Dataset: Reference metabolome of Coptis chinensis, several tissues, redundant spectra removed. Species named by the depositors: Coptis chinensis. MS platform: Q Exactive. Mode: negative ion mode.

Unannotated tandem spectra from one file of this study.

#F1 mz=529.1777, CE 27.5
M/Z	rel_int
71.014	0.07
115.004	0.35
133.014	1.00

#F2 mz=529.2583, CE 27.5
M/Z	rel_int
54.048	0.06
59.014	0.11
68.071	0.05
103.848	0.08
317.021	0.08
329.235	0.11
529.258	1.00

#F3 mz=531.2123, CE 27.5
M/Z	rel_int
96.960	1.00

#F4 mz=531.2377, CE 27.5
M/Z	rel_int
59.014	0.10
133.051	0.07
293.213	0.02
311.223	0.10
315.197	0.11
333.208	1.00
371.244	0.09
531.234	0.04

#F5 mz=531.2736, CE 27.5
M/Z	rel_int
59.014	1.00
61.988	0.13
116.157	0.12
279.235	0.14
283.126	0.13
350.934	0.16
519.320	0.17

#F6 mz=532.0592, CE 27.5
M/Z	rel_int
96.960	1.00

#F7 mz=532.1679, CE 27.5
M/Z	rel_int
61.988	1.00
370.096	0.02

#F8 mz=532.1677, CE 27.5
M/Z	rel_int
61.988	1.00

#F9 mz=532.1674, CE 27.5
M/Z	rel_int
61.988	1.00

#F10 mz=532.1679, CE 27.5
M/Z	rel_int
59.014	0.04
61.988	1.00
237.932	0.02

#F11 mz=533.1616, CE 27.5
M/Z	rel_int
78.959	0.08
152.996	0.05
178.884	0.24
179.892	0.04
180.900	0.11
196.895	1.00
533.162	0.34

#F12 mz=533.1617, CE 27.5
M/Z	rel_int
78.959	0.08
178.884	0.10
179.892	0.05
180.900	0.09
196.895	1.00
533.162	0.31

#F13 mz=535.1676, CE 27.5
M/Z	rel_int
85.030	0.02
113.024	1.00

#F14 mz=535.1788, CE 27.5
M/Z	rel_int
113.025	0.04
114.093	0.06
158.082	1.00

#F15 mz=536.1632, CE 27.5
M/Z	rel_int
61.988	1.00
75.009	0.02
101.024	0.08

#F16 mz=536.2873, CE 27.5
M/Z	rel_int
61.988	0.37
125.149	0.24
246.830	0.23
363.918	0.21
450.515	0.20
506.192	0.26
536.284	1.00

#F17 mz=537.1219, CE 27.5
M/Z	rel_int
61.988	1.00
113.024	0.03

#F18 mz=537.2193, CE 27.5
M/Z	rel_int
60.993	0.11
88.988	1.00
89.024	0.11

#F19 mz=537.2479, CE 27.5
M/Z	rel_int
59.014	0.07
61.988	0.11
87.069	0.05
171.103	0.06
212.044	0.05
261.303	0.05
265.181	0.10
324.298	0.05
501.270	0.09
526.462	0.05
537.244	1.00

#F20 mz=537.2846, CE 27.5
M/Z	rel_int
78.959	1.00
83.050	0.03
96.970	0.04
101.061	0.02
145.050	0.16
152.996	0.52
159.103	0.07
225.114	0.03
241.218	0.33
255.233	0.64
377.210	0.02
391.228	0.02
537.277	0.62

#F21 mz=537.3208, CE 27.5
M/Z	rel_int
61.058	0.14
69.963	0.12
75.946	0.13
152.156	0.14
173.081	0.16
260.123	0.17
321.992	0.16
488.731	0.16
537.322	1.00

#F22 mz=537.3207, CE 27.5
M/Z	rel_int
135.072	0.21
217.205	0.23
267.197	0.28
473.267	0.25
537.320	1.00

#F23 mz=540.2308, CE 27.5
M/Z	rel_int
61.988	1.00
480.241	0.05

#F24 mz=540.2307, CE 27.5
M/Z	rel_int
61.988	1.00
480.242	0.04

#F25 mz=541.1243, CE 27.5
M/Z	rel_int
96.960	1.00

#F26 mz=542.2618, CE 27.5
M/Z	rel_int
61.988	1.00

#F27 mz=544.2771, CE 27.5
M/Z	rel_int
59.014	0.03
61.988	1.00

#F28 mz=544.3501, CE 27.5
M/Z	rel_int
156.839	0.06
209.222	0.06
255.233	1.00
266.771	0.05

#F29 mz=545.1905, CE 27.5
M/Z	rel_int
78.959	0.03
96.960	1.00

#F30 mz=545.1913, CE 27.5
M/Z	rel_int
96.960	1.00

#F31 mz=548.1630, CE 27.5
M/Z	rel_int
61.988	1.00

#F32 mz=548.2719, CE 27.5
M/Z	rel_int
61.988	1.00
250.191	0.02

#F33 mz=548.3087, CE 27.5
M/Z	rel_int
61.988	1.00

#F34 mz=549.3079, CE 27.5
M/Z	rel_int
59.014	1.00
277.217	0.12

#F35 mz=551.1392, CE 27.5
M/Z	rel_int
78.959	0.34
96.970	1.00
191.056	0.05
551.139	0.23

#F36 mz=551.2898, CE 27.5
M/Z	rel_int
78.959	0.01
79.957	0.05
80.965	0.26
96.960	0.01
101.024	0.01
106.981	0.01
122.975	0.01
125.025	0.01
136.992	0.03
164.986	0.12
182.997	0.01
221.013	0.01
239.023	0.09
241.003	0.02
257.034	0.01
329.053	0.02
342.283	0.01
469.257	0.01
551.290	1.00

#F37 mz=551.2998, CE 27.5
M/Z	rel_int
52.903	0.07
78.959	0.09
128.865	0.07
167.093	0.08
255.066	0.10
279.232	0.10
283.097	0.12
331.265	0.08
551.297	1.00

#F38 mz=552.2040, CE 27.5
M/Z	rel_int
78.959	0.45
96.969	0.02
99.926	0.07
100.934	0.02
114.949	0.08
115.921	0.09
116.929	0.02
141.960	0.13
150.980	0.03
152.996	0.49
163.897	0.02
164.905	0.04
171.007	0.02
178.884	0.06
179.892	0.16
180.900	0.07
181.908	0.07
192.006	0.02
194.023	0.02
196.895	0.25
204.924	0.05
205.931	0.04
235.919	0.07
236.926	0.02
255.233	0.29
516.185	0.06
534.198	0.07
552.204	1.00

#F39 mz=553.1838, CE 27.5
M/Z	rel_int
61.988	1.00

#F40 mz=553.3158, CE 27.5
M/Z	rel_int
58.040	0.16
59.014	0.69
286.259	0.20
335.311	0.25
553.316	1.00

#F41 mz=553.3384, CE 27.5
M/Z	rel_int
255.233	1.00
391.286	0.31
553.338	0.09

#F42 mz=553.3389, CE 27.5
M/Z	rel_int
123.045	0.56
153.056	1.00
553.339	0.13

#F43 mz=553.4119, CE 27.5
M/Z	rel_int
152.012	0.03
155.108	0.08
171.103	0.04
199.134	0.06
217.108	0.04
253.087	0.03
267.197	0.18
269.082	0.17
271.098	0.24
279.233	0.06
281.083	0.05
283.192	0.05
285.207	1.00
535.402	0.04
553.416	0.67

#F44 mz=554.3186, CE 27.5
M/Z	rel_int
61.988	1.00
255.233	0.02
256.236	0.04

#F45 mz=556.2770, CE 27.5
M/Z	rel_int
59.014	0.08
61.988	1.00

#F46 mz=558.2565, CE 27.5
M/Z	rel_int
61.988	1.00
333.207	0.03

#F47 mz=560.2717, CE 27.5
M/Z	rel_int
61.988	1.00
560.268	0.06

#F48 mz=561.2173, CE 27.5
M/Z	rel_int
68.996	0.66
112.986	1.00

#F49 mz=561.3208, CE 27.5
M/Z	rel_int
58.030	0.10
59.014	0.11
62.038	0.10
68.098	0.11
331.407	0.14
450.815	0.13
477.862	0.15
561.322	1.00

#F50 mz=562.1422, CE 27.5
M/Z	rel_int
87.009	1.00
113.025	0.17
474.125	0.03

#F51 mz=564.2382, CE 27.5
M/Z	rel_int
237.103	0.01
405.209	0.01
419.225	0.19
420.235	0.01
433.239	0.03
446.218	0.01
447.258	0.03
448.264	0.01
461.236	0.07
475.249	0.02
476.186	0.18
476.258	0.06
477.190	0.04
483.365	0.01
490.202	0.06
491.209	0.29
492.216	0.01
505.226	0.02
507.752	0.01
524.528	0.01
564.239	1.00
